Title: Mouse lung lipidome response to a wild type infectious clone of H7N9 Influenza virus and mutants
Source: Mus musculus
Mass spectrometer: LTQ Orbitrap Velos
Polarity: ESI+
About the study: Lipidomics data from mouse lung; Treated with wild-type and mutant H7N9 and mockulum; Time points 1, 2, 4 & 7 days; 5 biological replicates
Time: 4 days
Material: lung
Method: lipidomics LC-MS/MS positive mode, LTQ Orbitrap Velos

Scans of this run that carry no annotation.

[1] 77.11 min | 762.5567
Mass | int
:-: | :-:
183.9795 | 34
607.3997 | 10
663.4435 | 100
664.4800 | 4
744.7195 | 10
745.7080 | 3

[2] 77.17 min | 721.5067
Mass | int
:-: | :-:
184.0595 | 48
185.0300 | 13
417.3722 | 10
493.3159 | 12
533.6364 | 7
591.4534 | 12
601.2195 | 8
645.5486 | 13
647.4019 | 8
660.8070 | 17
661.5840 | 41
663.6479 | 18
675.9681 | 10
679.6233 | 8
685.5266 | 16
702.9302 | 16
703.6359 | 100
704.6394 | 28

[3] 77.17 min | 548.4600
Mass | int
:-: | :-:
100.1122 | 100
101.1154 | 15
111.1162 | 4
121.1000 | 3
123.0803 | 4
123.1162 | 3
195.0328 | 3
305.1369 | 4
306.1448 | 4
344.1814 | 3
548.4525 | 5

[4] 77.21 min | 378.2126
Mass | int
:-: | :-:
99.0500 | 10
100.0685 | 14
101.1197 | 9
115.0727 | 13
193.1097 | 9
195.1528 | 10
248.1693 | 11
290.2881 | 8
297.3134 | 10
318.2938 | 13
320.1549 | 10
325.1460 | 8
333.3178 | 8
336.2410 | 10
342.1859 | 8
343.1518 | 13
360.3894 | 100
361.2971 | 52

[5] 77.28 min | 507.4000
Mass | int
:-: | :-:
361.3111 | 3
363.3500 | 3
419.4051 | 4
431.4095 | 4
433.2352 | 4
447.2771 | 14
448.3165 | 13
449.3328 | 10
450.1285 | 6
461.4001 | 21
462.3903 | 100
463.3858 | 6
471.4373 | 14
472.3228 | 4
488.7628 | 15
489.4831 | 84
490.4628 | 16

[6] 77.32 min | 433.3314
Mass | int
:-: | :-:
85.0802 | 36
99.0799 | 15
127.0504 | 61
141.0740 | 60
148.9469 | 18
208.9070 | 5
210.9005 | 4
275.0699 | 100
289.0866 | 100
293.1494 | 27
307.1579 | 17
318.8718 | 9
320.8932 | 49
322.8988 | 35
373.1085 | 4
375.2044 | 5
415.3485 | 22
416.4270 | 8

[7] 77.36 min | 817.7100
Mass | int
:-: | :-:
183.9646 | 100
184.9025 | 19
186.0440 | 7
757.6909 | 4
798.9528 | 7
799.7727 | 38
800.6620 | 8

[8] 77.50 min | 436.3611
Mass | int
:-: | :-:
100.0915 | 68
322.3720 | 3
323.0942 | 4
324.0008 | 5
324.9010 | 7
337.2990 | 3
376.2827 | 5
378.2651 | 3
391.2388 | 100
417.5015 | 4
418.3344 | 22
419.3179 | 10

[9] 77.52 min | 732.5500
Mass | int
:-: | :-:
183.9871 | 100
672.5039 | 5
714.6306 | 26
715.5892 | 14

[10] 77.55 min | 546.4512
Mass | int
:-: | :-:
447.3246 | 100
527.6028 | 4
528.5458 | 10
529.4182 | 17

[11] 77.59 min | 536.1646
Mass | int
:-: | :-:
100.1123 | 9
147.0658 | 4
149.0450 | 56
167.0556 | 13
221.0844 | 11
223.0636 | 11
225.0433 | 4
239.0950 | 6
281.0515 | 75
299.0621 | 100
326.9660 | 6
341.0182 | 11
344.9767 | 24
359.0288 | 17
415.0370 | 45
417.8573 | 6
476.8706 | 5

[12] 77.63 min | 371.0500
Mass | int
:-: | :-:
111.0580 | 10
129.0004 | 31
146.9671 | 32
194.9675 | 19
241.1377 | 31
259.1161 | 100
268.2835 | 7
294.9981 | 13
309.2501 | 6
311.2267 | 13
325.3132 | 6
328.1560 | 6
328.9955 | 97
329.8299 | 5
352.3725 | 12
353.1877 | 50
354.3032 | 6
355.0871 | 77

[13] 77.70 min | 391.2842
Mass | int
:-: | :-:
113.0954 | 34
148.9829 | 98
167.0115 | 18
233.0671 | 3
261.1057 | 18
279.1046 | 100
373.4131 | 10

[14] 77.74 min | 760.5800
Mass | int
:-: | :-:
184.0616 | 100
185.0454 | 4
281.0502 | 15
282.0414 | 9
283.0530 | 8
429.1519 | 4
431.1277 | 5
503.2319 | 5
504.2304 | 5
505.2590 | 18
506.3341 | 3
606.7852 | 3
619.6768 | 5
702.7511 | 4
724.6864 | 3
742.6294 | 26
743.5847 | 9

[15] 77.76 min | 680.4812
Mass | int
:-: | :-:
550.3867 | 5
563.5438 | 3
568.4083 | 7
577.2056 | 3
581.3123 | 5
604.6564 | 4
606.5440 | 6
608.3655 | 3
617.6463 | 3
620.4695 | 8
622.4741 | 9
623.6040 | 5
624.4260 | 30
627.0589 | 4
635.7410 | 3
644.6947 | 8
662.4697 | 100
663.4843 | 28

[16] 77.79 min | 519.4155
Mass | int
:-: | :-:
280.9335 | 5
389.3904 | 9
419.3888 | 6
420.3624 | 7
431.4028 | 7
445.3484 | 9
459.3115 | 21
460.2486 | 6
461.3431 | 21
463.4608 | 6
473.4890 | 5
474.3127 | 9
483.4251 | 9
500.4588 | 8
501.4673 | 100
502.5233 | 19
503.4009 | 12
511.0943 | 6

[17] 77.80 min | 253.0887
Mass | int
:-: | :-:
100.1123 | 8
108.9268 | 71
116.9683 | 8
121.1012 | 3
123.0807 | 4
123.1167 | 3
126.9373 | 15
132.9631 | 21
150.9736 | 6
168.9842 | 100
195.0362 | 8
211.0310 | 17
211.1537 | 3
217.1586 | 3
235.1669 | 4

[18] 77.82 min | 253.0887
Mass | int
:-: | :-:
111.1067 | 3
123.1552 | 6
165.1321 | 4
168.9732 | 11
177.0856 | 3
179.1301 | 4
193.0756 | 17
195.0535 | 26
197.1724 | 4
207.0749 | 5
210.2439 | 5
211.0318 | 100
217.2313 | 14
225.2747 | 4
235.1814 | 59

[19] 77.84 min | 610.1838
Mass | int
:-: | :-:
100.1123 | 6
149.0450 | 16
167.0556 | 4
221.0844 | 26
239.0949 | 14
266.9985 | 5
281.0515 | 13
283.2635 | 6
285.0098 | 29
299.0621 | 19
344.9763 | 5
355.0701 | 100
400.9848 | 11
415.0368 | 9
418.9954 | 6

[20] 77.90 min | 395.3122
Mass | int
:-: | :-:
109.1451 | 9
111.0824 | 7
123.0541 | 10
125.1680 | 5
137.0725 | 7
151.0796 | 11
165.1863 | 8
179.1074 | 5
193.1276 | 10
233.1548 | 6
321.1469 | 5
333.3019 | 7
335.1887 | 14
337.2423 | 7
349.2531 | 7
359.3955 | 21
377.2628 | 100
378.3440 | 10

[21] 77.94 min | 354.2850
Mass | int
:-: | :-:
103.0822 | 100
175.0462 | 73
336.3929 | 8
337.2153 | 31

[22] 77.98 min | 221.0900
Mass | int
:-: | :-:
102.9526 | 3
104.9682 | 9
116.9682 | 6
118.9839 | 78
132.9995 | 4
161.0307 | 51
179.0414 | 18
221.0879 | 100

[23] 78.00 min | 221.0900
Mass | int
:-: | :-:
109.1116 | 9
111.0792 | 4
113.0650 | 3
123.1124 | 4
125.0570 | 5
133.0479 | 5
137.0544 | 4
139.1047 | 4
147.1158 | 3
160.9857 | 56
163.0518 | 15
164.0885 | 4
165.0746 | 12
175.1234 | 17
179.0359 | 12
193.1821 | 7
203.1073 | 100
204.2531 | 4

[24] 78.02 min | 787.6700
Mass | int
:-: | :-:
184.0264 | 100
185.0883 | 3
727.7112 | 4
729.6791 | 3
769.6737 | 45
770.6271 | 5

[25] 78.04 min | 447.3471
Mass | int
:-: | :-:
85.1108 | 18
99.0392 | 17
141.0815 | 72
148.9334 | 5
289.0323 | 100
307.1344 | 32

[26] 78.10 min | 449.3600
Mass | int
:-: | :-:
86.0906 | 10
99.0637 | 20
100.1049 | 11
141.0422 | 80
142.0310 | 61
143.1208 | 15
289.1225 | 37
290.1571 | 96
291.1015 | 100
307.1642 | 8
308.1549 | 26
309.1370 | 29
389.2637 | 14
391.3149 | 8
431.3701 | 71
432.3039 | 11
433.1980 | 11
449.3662 | 21

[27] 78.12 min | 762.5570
Mass | int
:-: | :-:
100.1122 | 64
184.0732 | 100
495.2659 | 6
551.3277 | 11
607.3907 | 6

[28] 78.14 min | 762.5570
Mass | int
:-: | :-:
184.0062 | 34
577.6089 | 4
607.4984 | 8
663.4828 | 100
664.2085 | 5
744.7378 | 7
745.6876 | 3

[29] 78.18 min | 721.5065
Mass | int
:-: | :-:
184.0924 | 46
185.0397 | 16
399.2778 | 8
465.3488 | 12
533.3698 | 8
591.6229 | 9
619.4353 | 12
623.7177 | 15
645.5079 | 15
647.6815 | 12
659.7947 | 9
661.5205 | 45
663.5638 | 11
685.7469 | 16
691.2421 | 10
702.7468 | 12
703.5963 | 100
704.7673 | 16

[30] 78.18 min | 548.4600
Mass | int
:-: | :-:
100.1124 | 100
101.1156 | 15
530.4984 | 4

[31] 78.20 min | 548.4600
Mass | int
:-: | :-:
305.1614 | 8
306.1943 | 19
418.3151 | 12
419.2982 | 8
431.2635 | 6
448.3268 | 24
449.3700 | 61
475.3966 | 21
486.5503 | 8
488.3842 | 18
489.7112 | 8
490.3767 | 16
502.2581 | 7
503.2732 | 11
512.5417 | 15
513.3165 | 15
530.3680 | 100
531.4339 | 49

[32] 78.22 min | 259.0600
Mass | int
:-: | :-:
135.0726 | 11
147.1428 | 8
149.1617 | 16
151.0968 | 11
156.9905 | 10
161.1293 | 15
175.0393 | 20
185.2098 | 21
187.1371 | 9
199.1509 | 40
201.0986 | 14
213.1335 | 16
215.1260 | 12
217.1394 | 29
227.1819 | 11
229.1866 | 15
241.1576 | 100
242.1917 | 80

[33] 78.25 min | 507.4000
Mass | int
:-: | :-:
123.0470 | 3
377.2755 | 4
405.2641 | 4
419.2323 | 5
433.2202 | 4
445.4728 | 4
447.3657 | 15
448.3954 | 15
449.2382 | 11
450.1557 | 12
461.3438 | 18
462.3632 | 100
463.3464 | 5
471.4207 | 12
488.5080 | 7
489.3933 | 79
490.3791 | 15
507.3978 | 33

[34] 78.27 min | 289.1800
Mass | int
:-: | :-:
106.1272 | 57
123.1291 | 8
163.1014 | 9
177.2106 | 15
191.1512 | 9
203.1183 | 8
205.1740 | 15
227.1003 | 22
228.2208 | 31
229.0860 | 64
230.0819 | 24
231.1934 | 17
233.2160 | 9
243.2355 | 8
246.1625 | 10
247.0588 | 13
271.1412 | 100
272.2094 | 52

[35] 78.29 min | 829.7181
Mass | int
:-: | :-:
183.9823 | 100
184.9583 | 4
573.5875 | 5
688.7448 | 6
699.5673 | 3
700.4995 | 4
768.9663 | 4
769.9028 | 11
770.6946 | 6
771.7258 | 9
811.0602 | 12
811.7759 | 61
812.6620 | 17

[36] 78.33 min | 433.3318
Mass | int
:-: | :-:
85.1013 | 30
99.0821 | 16
127.0641 | 59
141.0601 | 60
148.9769 | 19
208.9719 | 5
210.8607 | 7
275.1048 | 100
289.1407 | 88
293.1419 | 31
307.1560 | 29
318.9034 | 7
320.8870 | 48
322.9068 | 38
323.8994 | 3
375.3112 | 4
415.3602 | 17
416.2650 | 7

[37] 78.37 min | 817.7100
Mass | int
:-: | :-:
183.9729 | 100
184.9824 | 13
185.9985 | 4
632.8038 | 4
757.6868 | 6
798.9315 | 5
799.7775 | 39
800.6895 | 5

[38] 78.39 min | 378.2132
Mass | int
:-: | :-:
99.0785 | 16
100.1105 | 34
111.0497 | 16
113.1014 | 22
115.0495 | 10
123.0627 | 16
137.0579 | 11
141.0721 | 11
151.0450 | 9
248.0900 | 14
251.0986 | 8
317.3238 | 8
318.1649 | 31
336.2578 | 12
343.2814 | 8
360.2134 | 100
361.1001 | 89
362.0868 | 11

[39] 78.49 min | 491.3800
Mass | int
:-: | :-:
122.9965 | 4
351.2079 | 4
361.1988 | 4
391.3691 | 5
392.3757 | 12
403.1324 | 4
417.3193 | 5
429.4303 | 6
431.4009 | 17
433.3577 | 11
435.2468 | 18
445.4886 | 5
449.2717 | 4
455.3627 | 12
456.3452 | 4
473.3679 | 100
474.3426 | 15
483.0147 | 12

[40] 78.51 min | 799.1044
Mass | int
:-: | :-:
100.1120 | 7
109.1001 | 4
119.8947 | 4
145.9199 | 4
146.9821 | 12
184.0733 | 100
185.0777 | 7
243.8208 | 4
281.1068 | 4
314.9247 | 6
316.1197 | 3
327.8413 | 3
429.0655 | 18
511.7479 | 4
575.3786 | 4
593.5914 | 6
708.1644 | 4
739.5644 | 12

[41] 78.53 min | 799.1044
Mass | int
:-: | :-:
183.9908 | 23
429.0452 | 14
509.4629 | 8
524.7961 | 8
552.6207 | 7
605.1862 | 8
657.6151 | 13
658.5308 | 10
711.6985 | 8
738.5468 | 18
739.6692 | 100
740.6313 | 49
741.5009 | 12
755.6543 | 16
763.7247 | 13
780.8119 | 48
781.8035 | 99
782.7891 | 17

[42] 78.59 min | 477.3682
Mass | int
:-: | :-:
151.1119 | 5
255.2108 | 7
269.2838 | 5
323.2746 | 4
377.3088 | 5
389.2625 | 11
403.3189 | 17
417.3480 | 14
418.5050 | 5
419.3182 | 16
420.4757 | 5
421.2261 | 12
431.4763 | 6
432.4630 | 6
435.4568 | 5
441.4968 | 7
459.3779 | 100
460.3071 | 23

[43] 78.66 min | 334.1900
Mass | int
:-: | :-:
99.1101 | 18
101.1091 | 48
109.1430 | 15
111.1301 | 12
113.0398 | 64
115.1464 | 31
123.1404 | 14
131.0544 | 13
149.0277 | 44
155.1544 | 14
167.0545 | 24
169.1409 | 33
171.0813 | 64
274.1998 | 19
292.2423 | 21
299.2610 | 20
316.2597 | 96
317.1824 | 100

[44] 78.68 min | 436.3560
Mass | int
:-: | :-:
100.0972 | 73
322.9951 | 6
323.9917 | 4
324.9969 | 8
376.3391 | 6
377.2315 | 3
378.3520 | 6
379.3262 | 3
380.1071 | 3
390.3883 | 4
391.2813 | 100
400.3783 | 3
401.2157 | 6
417.5089 | 7
418.3533 | 33
419.3692 | 15

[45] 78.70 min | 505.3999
Mass | int
:-: | :-:
209.0930 | 6
331.3760 | 6
391.3633 | 7
401.4647 | 5
417.3817 | 11
422.2477 | 6
442.4216 | 5
445.4167 | 18
447.3375 | 22
451.1802 | 6
459.5594 | 12
460.4362 | 11
462.4937 | 10
487.4872 | 100
488.3665 | 33
489.2299 | 6
496.7550 | 17
497.4709 | 6

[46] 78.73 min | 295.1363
Mass | int
:-: | :-:
123.0171 | 6
137.0395 | 4
149.0881 | 5
165.0336 | 4
221.0067 | 6
235.0631 | 11
237.0149 | 100
249.2344 | 6
253.2457 | 5
259.1949 | 10
267.2338 | 6
277.1371 | 73
278.2105 | 7

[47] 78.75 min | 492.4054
Mass | int
:-: | :-:
447.4499 | 15
448.3958 | 100
475.4008 | 15

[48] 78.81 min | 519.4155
Mass | int
:-: | :-:
123.0913 | 5
255.0170 | 9
313.1590 | 5
387.2317 | 8
420.3862 | 7
431.4472 | 8
445.3641 | 6
457.4828 | 7
459.4545 | 17
461.4215 | 22
474.4308 | 6
475.4908 | 5
477.5133 | 8
483.5636 | 11
500.3891 | 12
501.4687 | 100
502.5258 | 19
503.2935 | 9

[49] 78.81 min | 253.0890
Mass | int
:-: | :-:
100.1122 | 6
108.9266 | 66
109.1014 | 4
116.9681 | 7
123.0804 | 4
126.9373 | 13
132.9630 | 22
149.1326 | 4
150.9739 | 4
168.9840 | 100
195.0361 | 8
195.1008 | 3
211.0307 | 17
211.1531 | 3
217.1581 | 4
235.1662 | 3

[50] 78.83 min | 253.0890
Mass | int
:-: | :-:
123.1454 | 4
125.1079 | 3
168.9799 | 11
177.0896 | 4
193.0663 | 17
195.0300 | 21
207.1383 | 5
210.9968 | 100
217.1743 | 9
225.2708 | 3
235.1695 | 56
236.2057 | 4

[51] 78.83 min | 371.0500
Mass | int
:-: | :-:
116.9682 | 14
195.0361 | 100
268.9501 | 8
310.9972 | 10
329.0079 | 11
353.0442 | 4
371.0554 | 6

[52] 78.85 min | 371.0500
Mass | int
:-: | :-:
128.9801 | 23
146.9916 | 19
194.9427 | 23
241.1715 | 26
253.0432 | 4
259.0792 | 76
268.3207 | 9
294.9919 | 10
311.1173 | 14
313.1170 | 7
325.2434 | 4
328.2421 | 4
328.9656 | 100
329.9706 | 4
352.2172 | 12
353.1477 | 49
354.1728 | 11
355.1324 | 59

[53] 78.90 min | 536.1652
Mass | int
:-: | :-:
100.1124 | 8
147.0656 | 3
149.0451 | 53
167.0556 | 12
221.0846 | 13
223.0638 | 10
225.0435 | 5
239.0956 | 5
281.0516 | 74
299.0623 | 100
326.9664 | 6
341.0178 | 8
344.9768 | 23
359.0291 | 15
415.0373 | 44
417.8579 | 6
476.8714 | 6

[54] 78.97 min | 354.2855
Mass | int
:-: | :-:
103.0820 | 100
175.0799 | 73
336.4009 | 7
337.2434 | 30

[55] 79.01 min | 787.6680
Mass | int
:-: | :-:
184.0288 | 100
727.7190 | 4
751.8080 | 3
769.1182 | 6
769.7671 | 35
770.6359 | 4

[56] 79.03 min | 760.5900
Mass | int
:-: | :-:
184.0049 | 100
280.9885 | 12
282.0422 | 6
283.0798 | 7
429.1275 | 5
430.1289 | 4
431.0679 | 7
503.1674 | 4
504.2720 | 9
505.1732 | 15
619.6239 | 4
742.6686 | 25
743.5876 | 6

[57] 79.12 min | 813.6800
Mass | int
:-: | :-:
183.9694 | 100
628.5825 | 10
753.5630 | 3
795.2167 | 5
795.8700 | 28

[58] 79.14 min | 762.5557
Mass | int
:-: | :-:
183.9795 | 42
607.4389 | 8
663.4841 | 100
744.7151 | 6

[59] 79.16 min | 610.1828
Mass | int
:-: | :-:
100.1123 | 4
149.0449 | 16
167.0556 | 4
221.0843 | 28
239.0950 | 13
266.9991 | 4
281.0513 | 14
283.2632 | 8
285.0098 | 31
299.0619 | 17
344.9762 | 4
355.0699 | 100
400.9849 | 12
415.0365 | 9
418.9955 | 9

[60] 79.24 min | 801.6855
Mass | int
:-: | :-:
184.0350 | 100
184.9095 | 5
431.1147 | 7
660.8431 | 6
739.8909 | 4
741.6736 | 10
742.7632 | 3
743.8712 | 7
759.6254 | 4
765.4297 | 4
766.0819 | 4
783.7380 | 74
784.7834 | 10

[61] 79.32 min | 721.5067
Mass | int
:-: | :-:
184.0226 | 68
185.0999 | 14
479.2986 | 9
547.5213 | 16
559.4537 | 8
591.4447 | 11
594.2001 | 8
604.4003 | 9
605.5212 | 8
623.5786 | 9
645.4709 | 9
647.6453 | 18
661.4779 | 54
663.4106 | 28
664.5302 | 11
676.8710 | 8
703.4917 | 100
704.4196 | 28

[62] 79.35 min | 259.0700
Mass | int
:-: | :-:
117.0693 | 7
120.9720 | 6
135.1506 | 8
147.0179 | 10
149.1443 | 6
161.0084 | 8
169.0852 | 6
171.1284 | 17
175.0995 | 14
182.0757 | 10
185.0518 | 13
200.1126 | 10
201.1553 | 19
215.1091 | 24
216.9952 | 42
223.2291 | 22
241.1442 | 100
242.1721 | 26

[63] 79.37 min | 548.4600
Mass | int
:-: | :-:
305.2443 | 12
306.3029 | 15
417.4001 | 10
418.3275 | 14
448.3282 | 20
449.4048 | 48
460.6979 | 7
475.4560 | 18
488.4705 | 21
490.5040 | 18
491.3109 | 10
493.3670 | 7
503.5191 | 7
512.5233 | 12
513.4138 | 10
529.8014 | 10
530.5301 | 100
531.4899 | 43

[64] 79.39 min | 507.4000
Mass | int
:-: | :-:
179.1445 | 3
193.1324 | 3
377.3096 | 4
407.3387 | 3
419.3097 | 5
431.2253 | 4
445.3713 | 6
447.3565 | 12
448.3173 | 12
449.6874 | 32
461.3617 | 19
462.3302 | 87
471.4474 | 14
489.3717 | 100
490.3755 | 21

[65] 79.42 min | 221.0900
Mass | int
:-: | :-:
102.9526 | 2
104.9683 | 3
116.9683 | 2
118.9840 | 33
132.9996 | 2
160.9271 | 2
161.0309 | 29
179.0415 | 8
221.0882 | 100

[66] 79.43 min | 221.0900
Mass | int
:-: | :-:
119.0264 | 10
121.0979 | 7
123.1504 | 6
125.0952 | 8
135.1044 | 5
136.8822 | 5
161.0941 | 43
163.1246 | 18
165.1499 | 17
175.1844 | 14
177.2168 | 13
178.1426 | 7
179.1761 | 17
180.0720 | 5
185.0878 | 4
193.1508 | 7
203.1321 | 100
204.0553 | 12

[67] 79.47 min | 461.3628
Mass | int
:-: | :-:
100.1123 | 10
101.1157 | 3
149.0234 | 100
195.0325 | 4
255.0787 | 3
255.1212 | 5
387.1724 | 13
389.2536 | 4

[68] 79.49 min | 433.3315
Mass | int
:-: | :-:
85.0796 | 28
99.0423 | 13
127.0586 | 50
141.0730 | 56
148.9570 | 17
208.9392 | 4
210.9656 | 6
275.0778 | 100
289.0772 | 97
293.0913 | 27
307.1734 | 22
318.9170 | 8
320.8895 | 52
321.8724 | 5
322.8774 | 37
373.2646 | 4
397.2440 | 4
415.3066 | 18

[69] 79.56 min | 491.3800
Mass | int
:-: | :-:
293.0683 | 4
329.0500 | 4
343.2193 | 5
391.3726 | 5
392.3617 | 12
403.3113 | 8
417.2451 | 7
429.3897 | 4
431.3987 | 25
433.4447 | 8
435.2484 | 8
448.7738 | 4
450.1622 | 5
455.2236 | 12
463.4862 | 5
473.3422 | 100
474.2962 | 11
482.9428 | 9

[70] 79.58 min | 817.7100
Mass | int
:-: | :-:
184.0147 | 100
185.0006 | 15
186.0593 | 4
757.8424 | 4
799.0488 | 3
799.8004 | 28
800.7412 | 4

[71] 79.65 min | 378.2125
Mass | int
:-: | :-:
96.9872 | 15
99.0934 | 16
100.1203 | 21
101.1018 | 13
111.0402 | 14
113.0641 | 10
115.0305 | 11
123.1512 | 10
248.1046 | 12
318.0297 | 30
319.0898 | 14
320.2004 | 16
332.4117 | 14
333.3321 | 19
343.2575 | 17
359.3039 | 31
360.2762 | 100
361.1839 | 72

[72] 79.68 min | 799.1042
Mass | int
:-: | :-:
95.0866 | 5
100.1124 | 9
146.9819 | 19
184.0733 | 100
185.0771 | 8
188.7761 | 4
189.0805 | 4
259.0395 | 4
314.9270 | 6
329.3668 | 4
429.0653 | 23
443.1469 | 4
507.6706 | 4
593.5860 | 14
657.8276 | 4
694.7292 | 4
739.5559 | 17
761.4543 | 4

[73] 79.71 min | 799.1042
Mass | int
:-: | :-:
184.0041 | 19
429.1949 | 14
583.5242 | 9
657.5801 | 15
711.9103 | 9
725.7384 | 11
737.7800 | 9
738.6835 | 9
739.7114 | 100
740.7485 | 72
741.8358 | 8
753.0768 | 8
753.7592 | 10
755.7472 | 13
756.6372 | 9
764.0988 | 14
780.8202 | 76
781.7467 | 80

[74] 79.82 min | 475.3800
Mass | int
:-: | :-:
141.1503 | 12
149.0030 | 7
155.0475 | 12
169.0823 | 7
239.0616 | 10
289.1434 | 18
303.1875 | 16
307.1691 | 16
313.1241 | 7
317.0468 | 13
345.2103 | 7
363.2567 | 17
387.2977 | 7
415.2175 | 11
417.3858 | 9
419.2259 | 100
457.3814 | 59
458.2374 | 8
